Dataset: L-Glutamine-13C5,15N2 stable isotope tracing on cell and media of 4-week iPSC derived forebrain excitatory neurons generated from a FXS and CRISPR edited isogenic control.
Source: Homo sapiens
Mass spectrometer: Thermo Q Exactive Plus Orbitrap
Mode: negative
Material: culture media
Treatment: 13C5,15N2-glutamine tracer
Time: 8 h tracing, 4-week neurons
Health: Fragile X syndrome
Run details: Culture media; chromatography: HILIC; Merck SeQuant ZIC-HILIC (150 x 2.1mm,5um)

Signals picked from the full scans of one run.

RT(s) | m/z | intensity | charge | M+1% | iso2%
156 | 184.062 | 9.1e5 | - | - | -
156 | 150.030 | 8.8e5 | - | - | -
156 | 225.089 | 8.8e5 | 1 | 11 | -
156 | 117.020 | 8.7e5 | - | - | -
156 | 183.067 | 8.5e5 | - | - | -
156 | 134.071 | 8.3e5 | - | - | -
156 | 164.046 | 8.1e5 | - | - | -
156 | 200.094 | 8.0e5 | - | - | -
156 | 185.083 | 7.9e5 | - | - | -
156 | 120.019 | 7.8e5 | - | - | -
156 | 156.056 | 7.6e5 | - | - | -
156 | 161.082 | 7.5e5 | - | - | -
156 | 123.019 | 7.4e5 | - | - | -
156 | 191.057 | 7.3e5 | - | - | -
156 | 174.078 | 7.3e5 | - | - | -
156 | 152.046 | 7.3e5 | - | - | -
156 | 135.030 | 7.2e5 | - | - | -
156 | 155.035 | 7.0e5 | - | - | -
156 | 196.062 | 7.0e5 | - | - | -
156 | 228.089 | 6.9e5 | - | - | -
156 | 147.030 | 6.9e5 | - | - | -
156 | 174.067 | 6.7e5 | - | - | -
156 | 160.062 | 6.4e5 | - | - | -
156 | 188.057 | 6.4e5 | - | - | -
156 | 132.019 | 6.2e5 | - | - | -
156 | 159.030 | 5.9e5 | - | - | -
156 | 178.062 | 5.9e5 | - | - | -
156 | 89.013 | 5.8e5 | - | - | -
156 | 166.061 | 5.8e5 | - | - | -
156 | 211.073 | 5.6e5 | - | - | -
156 | 200.057 | 5.6e5 | - | - | -
156 | 140.046 | 5.6e5 | - | - | -
156 | 169.051 | 5.6e5 | - | - | -
156 | 164.082 | 5.6e5 | - | - | -
156 | 76.987 | 5.3e5 | - | - | -
156 | 237.089 | 5.2e5 | - | - | -
156 | 179.057 | 5.2e5 | - | - | -
156 | 199.062 | 5.2e5 | - | - | -
156 | 158.035 | 5.2e5 | - | - | -
156 | 143.035 | 5.0e5 | - | - | -
156 | 205.073 | 4.8e5 | - | - | -
156 | 226.073 | 4.7e5 | - | - | -
156 | 255.100 | 4.7e5 | - | - | -
156 | 176.046 | 4.6e5 | - | - | -
156 | 243.100 | 4.6e5 | - | - | -
156 | 151.062 | 4.6e5 | - | - | -
156 | 239.105 | 4.5e5 | - | - | -
156 | 118.004 | 4.4e5 | - | - | -
156 | 182.047 | 4.4e5 | - | - | -
156 | 115.014 | 4.4e5 | - | - | -
156 | 188.094 | 4.3e5 | - | - | -
156 | 162.030 | 4.2e5 | - | - | -
156 | 185.046 | 4.2e5 | - | - | -
156 | 203.057 | 4.2e5 | - | - | -
156 | 199.073 | 4.2e5 | - | - | -
156 | 177.041 | 4.2e5 | - | - | -
156 | 135.019 | 4.1e5 | - | - | -
156 | 230.105 | 4.1e5 | - | - | -
156 | 229.084 | 4.0e5 | - | - | -
156 | 176.057 | 4.0e5 | - | - | -
156 | 241.084 | 3.8e5 | - | - | -
156 | 149.035 | 3.6e5 | - | - | -
156 | 190.062 | 3.6e5 | - | - | -
156 | 137.046 | 3.5e5 | - | - | -
156 | 172.051 | 3.5e5 | - | - | -
156 | 224.094 | 3.5e5 | - | - | -
156 | 117.045 | 3.4e5 | - | - | -
156 | 232.084 | 3.4e5 | - | - | -
156 | 218.068 | 3.3e5 | - | - | -
156 | 213.078 | 3.3e5 | - | - | -
156 | 144.019 | 3.3e5 | - | - | -
156 | 227.105 | 3.2e5 | - | - | -
156 | 242.105 | 3.2e5 | - | - | -
156 | 217.073 | 3.2e5 | - | - | -
156 | 79.029 | 3.1e5 | - | - | -
156 | 115.029 | 3.1e5 | - | - | -
156 | 123.030 | 3.1e5 | - | - | -
156 | 240.089 | 3.1e5 | - | - | -
156 | 251.105 | 3.0e5 | - | - | -
156 | 174.041 | 3.0e5 | - | - | -
156 | 149.082 | 2.9e5 | - | - | -
156 | 253.085 | 2.9e5 | - | - | -
156 | 119.035 | 2.9e5 | - | - | -
156 | 257.116 | 2.8e5 | - | - | -
156 | 269.116 | 2.8e5 | - | - | -
156 | 230.068 | 2.8e5 | - | - | -
156 | 189.041 | 2.8e5 | - | - | -
156 | 201.089 | 2.8e5 | - | - | -
156 | 153.030 | 2.7e5 | - | - | -
156 | 223.074 | 2.7e5 | - | - | -
156 | 187.073 | 2.7e5 | - | - | -
156 | 212.057 | 2.7e5 | - | - | -
156 | 192.077 | 2.7e5 | - | - | -
156 | 197.058 | 2.6e5 | - | - | -
156 | 126.030 | 2.6e5 | - | - | -
156 | 141.066 | 2.5e5 | - | - | -
156 | 168.041 | 2.5e5 | - | - | -
156 | 214.110 | 2.4e5 | - | - | -
156 | 220.084 | 2.4e5 | - | - | -
156 | 201.041 | 2.4e5 | - | - | -
